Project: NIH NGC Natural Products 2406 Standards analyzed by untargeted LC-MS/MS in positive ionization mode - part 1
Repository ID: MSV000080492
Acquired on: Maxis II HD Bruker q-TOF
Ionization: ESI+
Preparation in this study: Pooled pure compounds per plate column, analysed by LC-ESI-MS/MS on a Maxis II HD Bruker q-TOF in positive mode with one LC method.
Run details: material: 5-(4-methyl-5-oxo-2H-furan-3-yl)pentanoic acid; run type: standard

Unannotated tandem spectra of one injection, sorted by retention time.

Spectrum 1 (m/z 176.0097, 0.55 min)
95.010 999
104.014 350
86.068 121
116.009 102
95.998 95
108.998 93
128.018 93
97.001 91
89.119 87
125.004 84
85.992 82

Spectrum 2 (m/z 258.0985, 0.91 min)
190.050 999
162.055 436
124.040 428
134.061 156
208.060 151
119.030 125
244.080 120
161.014 116
106.060 113
121.025 104
144.044 101
161.046 92
135.059 81
77.038 78
208.027 78
226.071 76
151.050 74

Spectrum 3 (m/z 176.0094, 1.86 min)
95.010 999
104.014 495
86.005 265
116.004 223
78.986 157
88.001 147
116.997 145
74.975 137
107.126 132
146.009 111
94.985 109
106.997 104
118.003 102
77.989 85
102.953 53

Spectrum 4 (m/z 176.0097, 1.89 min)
95.009 999
104.014 948
116.006 496
86.005 323
86.986 189
107.001 166
133.086 112
79.941 90
99.007 88
105.010 74
132.085 72

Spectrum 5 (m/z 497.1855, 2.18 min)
205.087 999
167.070 882
173.059 731
190.061 541
217.087 529
145.064 415
235.095 297
79.022 291
265.109 220
383.152 169
187.077 133
203.071 132
219.101 131
191.071 130
401.159 122
247.097 108
117.070 105
159.082 102
206.089 98
223.094 94
161.060 80
315.081 80
155.063 79
384.149 76
368.123 75
331.111 74
351.126 74
330.105 71

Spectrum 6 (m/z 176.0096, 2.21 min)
95.009 999
116.004 448
97.003 238
86.004 234
125.012 220
86.994 186
107.006 149
118.998 144
97.998 123
77.002 100
137.003 87
87.933 84
104.013 83
120.966 70
107.987 67
104.995 56
83.078 38
93.121 37

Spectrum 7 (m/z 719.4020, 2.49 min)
719.404 999
137.060 195
179.107 165
85.029 111
181.121 79
267.173 69
161.097 65
285.187 62
393.278 55
180.113 43
129.054 37
411.286 30
163.112 30
375.269 30
157.101 27
133.100 27
199.150 27
145.101 27
135.079 25
81.071 25
111.045 25
213.165 23
138.063 22
177.127 22
701.400 20
153.130 19
143.086 19
135.116 18

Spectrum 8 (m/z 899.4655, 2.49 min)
719.404 999
720.409 312
179.107 149
137.060 135
573.345 115
393.280 88
267.175 76
181.123 76
85.028 70
721.413 60
411.288 55
129.056 53
180.114 50
285.187 44
574.345 42
199.149 36
133.102 34
161.096 28
213.163 24
157.100 22
394.281 20
177.126 19
153.129 19
145.101 18
375.261 18
125.096 17
575.356 16
147.115 16

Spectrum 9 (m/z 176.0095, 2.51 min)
95.010 999
116.006 429
104.013 309
103.996 144
146.006 93
96.006 64
119.912 59
94.938 56
85.997 51
74.975 50
156.981 50
125.010 45
107.002 42
79.021 36
86.994 35
126.014 30

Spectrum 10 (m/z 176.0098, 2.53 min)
95.009 999
86.005 471
104.016 333
96.007 198
116.007 185
125.012 165
116.992 118
97.992 76
102.951 74
118.002 68
145.981 53
152.986 42
98.126 36
93.954 35
95.089 28

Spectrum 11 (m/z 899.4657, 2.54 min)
719.404 999
720.409 327
85.029 175
137.062 154
573.345 138
411.294 109
180.110 102
393.280 94
129.052 91
179.105 85
181.120 82
285.184 79
721.415 76
161.096 76
163.111 71
375.267 66
213.164 60
267.177 52
123.044 51
574.341 49
199.151 48
197.125 44
145.103 40
165.092 38
394.288 38
81.069 36
719.254 34
138.063 34

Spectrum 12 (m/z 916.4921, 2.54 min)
719.404 999
720.409 410
179.106 223
267.176 215
721.404 132
285.187 115
137.057 90
85.028 84
393.273 81
411.291 78
180.111 75
161.094 73
181.120 68
147.078 50
211.149 40
129.057 39
429.302 39
377.288 38
163.064 37
281.154 36
139.111 35
443.279 35
394.299 32
123.079 32
159.119 31
111.045 31
121.102 30
425.268 30

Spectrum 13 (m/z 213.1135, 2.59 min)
95.009 999
86.002 311
104.013 242
91.053 232
77.988 197
135.084 173
125.010 106
116.005 102
105.046 94
121.063 72
95.111 70
107.086 67
106.013 57
181.084 54
115.053 47

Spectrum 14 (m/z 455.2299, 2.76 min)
163.078 999
437.220 961
135.082 940
137.098 580
151.077 548
181.086 525
107.085 392
153.091 374
109.065 311
199.094 300
438.229 231
79.055 226
109.102 223
239.127 189
117.068 177
193.124 170
121.101 152
125.094 151
95.069 143
437.444 125
119.094 122
137.059 120
128.060 117
443.033 111
97.027 101
157.097 100
97.100 99
105.070 97

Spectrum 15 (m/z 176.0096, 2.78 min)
95.010 999
104.015 364
86.002 217
77.991 151
86.999 97
146.007 95
108.995 85
116.007 77
107.991 75
147.006 72
125.011 65
95.998 64
76.996 62
99.008 60
106.996 60
117.002 56
113.012 55
96.997 47
120.151 47
89.029 46

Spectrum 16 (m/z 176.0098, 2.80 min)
95.007 999
104.017 415
116.007 147
125.009 140
85.997 97
77.004 73
86.994 49
137.931 33

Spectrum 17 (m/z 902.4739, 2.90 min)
199.097 999
443.228 345
397.223 340
379.210 241
181.121 149
200.101 117
425.218 98
398.223 74
444.231 67
380.216 62
181.084 54
199.134 53
153.091 45
135.080 44
353.232 43
135.118 41
163.112 36
182.125 29
137.097 28
443.187 28
151.070 25
397.177 25
163.077 24
119.086 24
153.125 20
426.224 19
460.241 19
140.119 16

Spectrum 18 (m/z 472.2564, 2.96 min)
199.098 999
135.081 256
181.086 236
137.097 97
163.076 87
200.099 84
125.098 60
153.094 55
455.226 51
151.076 50
175.112 49
119.085 46
193.124 39
257.137 36
121.102 35
239.128 34
137.060 33
79.055 32
437.222 27
229.146 26
111.078 24
113.060 21
438.216 21
99.025 21
93.072 21
256.164 20
121.064 19
136.087 19

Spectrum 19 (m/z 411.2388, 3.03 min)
181.087 999
135.078 776
149.133 655
393.225 624
137.095 589
163.077 474
93.068 450
199.099 368
394.227 362
177.126 347
123.116 325
117.073 303
107.086 250
133.106 225
151.074 219
97.064 210
332.221 197
195.138 195
91.053 171
211.151 164
159.115 160
121.099 150
79.054 147
297.166 145
137.060 144
273.193 132
170.027 132
213.148 131

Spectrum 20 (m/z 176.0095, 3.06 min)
95.009 999
116.005 438
104.016 327
86.006 192
125.013 189
86.994 156
96.007 111
96.997 71
146.005 63
105.009 53
88.900 35

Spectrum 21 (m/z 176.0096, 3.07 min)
104.015 999
95.009 874
116.008 366
86.005 322
125.010 242
95.998 152
108.005 118
146.010 109
107.003 80
130.021 68
118.990 65
94.989 64
137.003 61
116.994 60
106.912 36

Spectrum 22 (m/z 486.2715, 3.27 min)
199.098 999
163.077 346
135.078 277
175.116 215
121.063 174
271.154 169
107.088 168
147.117 130
200.100 127
239.131 113
93.070 108
221.127 108
137.066 85
125.099 82
137.098 82
268.196 77
81.061 77
166.076 74
173.100 73
193.128 73
181.086 72
79.052 71
125.082 69
97.066 61
253.147 60
377.235 56
138.102 56
212.143 55

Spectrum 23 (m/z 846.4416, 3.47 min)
119.086 999
415.211 731
135.081 500
416.217 140
281.140 134
129.057 81
107.086 81
432.244 72
120.089 69
147.065 64
417.217 29
136.083 27
111.042 26
133.066 25
103.042 24
367.171 19
81.034 16
99.045 16
108.090 14
137.083 14
195.900 12
91.039 12
83.043 12
199.100 11
437.195 11
295.117 10
447.283 10

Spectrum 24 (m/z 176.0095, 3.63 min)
95.009 999
104.013 507
116.003 473
95.999 448
125.009 380
106.999 170
156.987 131
86.002 122
146.015 112
113.021 109
105.013 100
146.062 83
125.993 81

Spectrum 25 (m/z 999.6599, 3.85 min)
377.199 999
359.189 864
679.427 789
680.431 284
378.203 191
360.192 168
661.415 122
341.181 86
309.133 65
681.432 62
395.210 40
662.422 37
247.139 36
361.203 32
263.135 29
265.145 28
211.100 28
342.187 26
213.079 26
261.118 24
197.086 23
195.068 22
379.201 22
291.122 18
177.056 18
396.208 17
279.128 17
660.406 16

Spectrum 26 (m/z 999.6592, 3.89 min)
359.189 999
377.199 653
679.428 538
378.206 214
680.430 170
360.196 158
309.138 78
247.138 72
661.413 71
361.200 67
145.067 64
81.071 54
341.173 52
213.069 45
263.123 45
187.065 45
249.110 43
321.088 43
227.061 40
265.149 40
261.117 39
220.107 39
148.083 38
119.086 34
603.135 31
681.453 31
131.082 30
662.418 30

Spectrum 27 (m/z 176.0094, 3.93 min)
95.009 999
86.001 259
113.020 105
118.992 102
125.014 98
89.038 88
96.000 88
74.983 85
102.951 71
146.007 71
168.983 65

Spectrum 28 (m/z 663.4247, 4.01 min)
317.210 999
318.214 127
543.390 42
169.098 36
161.134 30
163.074 30
359.179 29
150.132 29
253.292 28
142.939 27
351.251 25
125.059 25
175.152 24
145.097 24
343.700 23
165.131 22
547.108 21
108.088 21
159.115 21
135.083 20
241.144 20
165.073 19
289.179 19
593.361 19
217.119 19
230.192 19
310.130 18
121.102 18

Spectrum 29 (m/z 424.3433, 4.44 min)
93.070 999
91.054 262
105.044 222
111.080 216
77.039 78
81.069 78
95.047 54
94.072 53
96.051 49
279.230 48
179.065 35
93.104 35
109.099 31
106.051 29
167.137 28
345.282 26
119.084 26
354.297 25
197.133 25
223.170 24
145.099 23
265.056 23
303.230 21
224.173 21
209.157 20
95.087 19
135.116 18
93.014 15

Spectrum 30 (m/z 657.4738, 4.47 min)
121.102 999
301.216 859
187.148 502
215.142 475
159.117 462
161.134 421
319.224 299
93.070 252
121.066 243
197.133 233
273.223 229
283.206 217
107.085 214
105.070 213
119.084 186
95.086 186
255.211 181
135.118 147
131.085 147
302.218 129
145.100 129
157.103 114
123.116 108
173.135 103
233.150 99
285.220 99
81.070 98
159.081 96

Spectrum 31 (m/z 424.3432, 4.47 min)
93.070 999
111.083 278
105.045 243
95.048 230
91.054 208
81.070 126
94.072 67
279.233 60
105.068 43
174.128 43
203.119 42
77.038 42
82.066 36
305.244 35
95.085 33
201.083 27
371.283 25
109.061 20

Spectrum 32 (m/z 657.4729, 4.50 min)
121.101 999
301.216 963
93.070 579
161.132 466
187.149 459
159.115 435
273.222 404
215.145 361
197.132 341
119.085 340
133.104 271
147.116 268
319.232 267
131.084 252
121.065 211
81.071 205
343.195 194
105.070 189
283.197 184
145.097 166
107.081 153
137.095 144
111.076 140
171.119 134
117.071 131
185.131 130
173.133 127
302.219 124

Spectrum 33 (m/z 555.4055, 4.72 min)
159.118 999
119.088 785
145.103 751
519.392 724
333.283 687
537.397 680
93.072 640
131.088 589
107.088 554
105.071 531
149.135 500
293.251 342
187.113 301
135.116 293
291.230 285
173.135 281
137.138 277
259.174 259
195.117 257
172.123 252
373.312 230
147.116 226
399.334 225
199.150 221
79.055 217
91.058 215
121.101 208
109.097 207

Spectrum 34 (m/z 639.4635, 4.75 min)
135.120 999
255.216 755
107.086 648
121.104 622
233.155 619
81.070 584
119.085 550
301.227 544
159.119 457
161.134 450
187.148 416
133.104 410
79.058 393
283.210 359
302.220 338
173.096 315
161.098 300
620.444 272
105.071 267
145.101 265
177.165 264
149.133 257
129.072 253
217.127 253
245.158 241
319.233 237
191.114 235
109.101 225

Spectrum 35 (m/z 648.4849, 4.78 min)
119.087 999
107.087 834
159.121 688
105.072 646
95.087 476
121.102 444
147.084 396
81.070 387
137.133 345
255.214 331
233.158 326
161.130 325
143.083 313
131.086 310
145.103 286
109.102 278
279.235 274
185.135 266
283.213 260
301.221 259
277.221 252
129.072 249
133.101 245
135.084 243
91.057 242
187.152 242
178.105 241
105.048 240

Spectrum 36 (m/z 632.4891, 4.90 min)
161.134 999
301.217 995
187.149 809
319.229 799
273.224 681
133.103 647
145.102 634
215.144 559
121.102 551
93.070 475
159.118 449
119.086 438
107.087 435
255.211 430
201.164 426
181.126 387
135.118 383
151.112 365
95.087 353
109.100 343
81.069 339
302.224 339
163.111 318
105.070 296
279.226 282
131.086 282
159.078 281
283.208 266

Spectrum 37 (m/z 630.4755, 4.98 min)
277.217 999
301.217 565
295.229 539
121.102 480
163.114 457
179.143 404
93.069 404
219.142 348
151.112 323
159.118 320
215.143 313
149.135 309
319.229 280
105.070 269
187.148 259
133.103 257
273.219 252
121.069 246
255.211 236
161.131 232
95.086 228
278.220 228
283.211 202
135.118 200
119.086 180
279.229 177
81.071 165
191.141 141

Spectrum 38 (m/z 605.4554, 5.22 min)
605.464 999
145.100 792
159.121 716
81.070 522
149.133 490
93.070 469
119.085 405
587.461 401
121.103 379
173.135 369
131.088 345
187.149 320
171.118 311
175.152 299
285.223 288
179.112 282
79.056 234
143.083 227
108.091 215
588.468 209
149.101 201
151.075 191
303.224 185
163.072 184
304.238 180
163.151 180
195.118 178
437.345 176

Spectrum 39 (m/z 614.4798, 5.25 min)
301.220 999
161.134 681
255.214 663
135.117 600
119.086 578
95.086 571
145.103 547
107.086 534
133.102 506
199.148 499
137.134 486
173.132 416
91.055 385
283.205 369
245.152 341
93.071 339
157.102 332
105.073 324
147.118 323
147.080 322
177.093 309
233.155 294
175.152 283
121.101 280
165.097 262
81.070 256
174.138 256
131.085 251

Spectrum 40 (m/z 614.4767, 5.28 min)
161.132 999
95.088 883
109.101 788
93.069 787
105.069 689
81.070 644
131.086 614
145.102 580
135.117 509
133.103 487
163.147 450
159.118 439
119.086 434
217.162 351
301.215 336
107.082 332
201.166 317
257.227 293
95.073 288
143.089 286
162.140 269
165.092 264
133.062 259
333.282 255
173.134 254
279.234 254
121.098 251
111.047 248

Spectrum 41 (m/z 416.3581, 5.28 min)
79.022 999
338.342 811
321.314 196
128.108 179
121.103 109
114.092 96
198.188 94
303.309 85
226.224 72
110.106 66
81.062 61
254.248 59
97.106 59
80.025 58
100.078 57
129.087 55
240.231 54
303.280 53
105.065 52
149.131 51
83.085 50
123.117 50
235.237 50
213.209 48
184.170 46
322.332 43
268.267 41
341.658 40

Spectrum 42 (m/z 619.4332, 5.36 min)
317.209 999
619.432 841
318.210 185
325.209 69
149.101 20
83.051 18
133.105 16
301.214 16
318.655 14
257.180 14
149.132 12
521.041 12
617.095 12
299.201 12
163.069 12
547.425 12
319.203 12
119.085 11
393.982 11
380.280 11
178.091 10
526.263 10
160.087 10

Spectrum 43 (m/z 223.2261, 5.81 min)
150.132 999
149.132 519
206.197 495
107.084 446
91.053 343
106.076 296
108.087 288
105.041 245
93.067 232
79.054 186
136.122 174
95.079 161
94.071 155
96.056 134
119.059 122
123.113 119
98.103 108
124.118 107
122.108 104
205.191 99
80.055 91
95.044 85
105.068 75
119.084 70
135.120 63
110.106 62
121.084 55
154.146 40

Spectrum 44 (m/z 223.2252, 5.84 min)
150.136 999
93.069 549
149.133 352
202.024 341
206.199 317
79.055 231
123.115 209
92.055 193
106.074 176
136.120 169
122.103 161
124.112 160
149.077 139
134.090 135
91.055 130
91.026 117
95.087 106
110.105 103
121.101 99
94.078 92
223.225 88
149.943 71
206.173 70
158.939 70
105.044 68
109.094 67
207.203 60
107.076 55

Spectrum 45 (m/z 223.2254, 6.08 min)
150.138 999
149.135 591
92.059 412
108.091 325
107.085 245
206.207 242
123.118 198
79.056 198
122.106 197
105.071 195
93.071 172
121.105 169
136.118 157
94.074 130
125.132 119
110.104 112
106.075 111
119.090 107
138.140 85
109.103 83
200.976 75
91.055 74
124.125 74
120.068 71
120.089 65
77.041 59
135.118 57
135.912 53

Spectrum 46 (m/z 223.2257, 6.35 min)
150.139 999
149.137 378
107.088 289
105.046 200
94.073 200
93.068 193
136.124 185
223.229 180
206.203 167
108.088 164
92.057 149
91.055 132
122.099 129
83.085 107
146.110 89
163.143 76
104.057 74
154.950 68
120.093 67
205.039 67
164.150 64
81.071 56
103.055 53
119.063 50
82.073 37
110.106 37

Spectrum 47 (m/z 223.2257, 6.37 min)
150.137 999
108.091 588
206.199 516
149.132 516
106.045 265
94.071 258
135.118 170
136.122 165
106.072 146
105.067 126
122.108 114
107.086 110
109.100 99
114.947 88
120.022 88
79.034 86
83.087 85
205.208 85
92.060 77
81.070 74
93.074 73
95.085 71
95.047 67
91.054 66
119.061 65
79.054 64
120.087 62
96.938 61

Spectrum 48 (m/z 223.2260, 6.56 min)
150.137 999
149.133 507
206.208 386
107.086 235
120.090 213
95.086 183
92.055 160
105.071 144
93.069 137
80.055 133
122.105 94
136.118 91
94.074 87
149.966 87
205.826 82
125.120 79
151.139 74
106.050 68
105.045 67
173.947 67
96.054 63
106.076 63
91.054 59
108.087 58
123.115 58
223.223 55
207.200 51
121.950 44

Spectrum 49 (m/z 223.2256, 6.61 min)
150.137 999
206.199 290
149.132 244
108.088 243
106.078 225
107.087 223
109.101 204
122.107 172
96.090 162
81.073 160
79.056 155
93.070 153
120.065 140
105.075 131
119.062 119
80.055 115
123.119 109
77.037 98
95.049 87
164.159 73
98.056 67
121.099 65
147.116 61
110.104 55
82.071 54
120.093 49
159.120 49
149.109 38

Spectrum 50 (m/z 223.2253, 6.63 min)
150.136 999
149.135 896
206.200 500
136.118 315
122.107 288
107.085 277
109.100 204
135.115 177
93.074 177
94.072 161
96.090 116
164.156 111
81.071 99
120.065 96
134.078 84
223.227 77
132.960 69
109.066 57
119.056 55

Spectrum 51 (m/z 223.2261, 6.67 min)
150.137 999
149.136 399
107.088 319
94.074 303
93.071 282
82.076 181
135.118 168
106.053 167
206.197 143
81.069 134
154.998 126
108.090 125
105.044 122
92.064 105
105.067 103
121.101 99
123.114 95
106.079 91
124.122 80
147.114 73
97.104 73
122.104 72
109.099 65
136.121 61
138.133 59
169.201 55
149.076 50
95.086 47
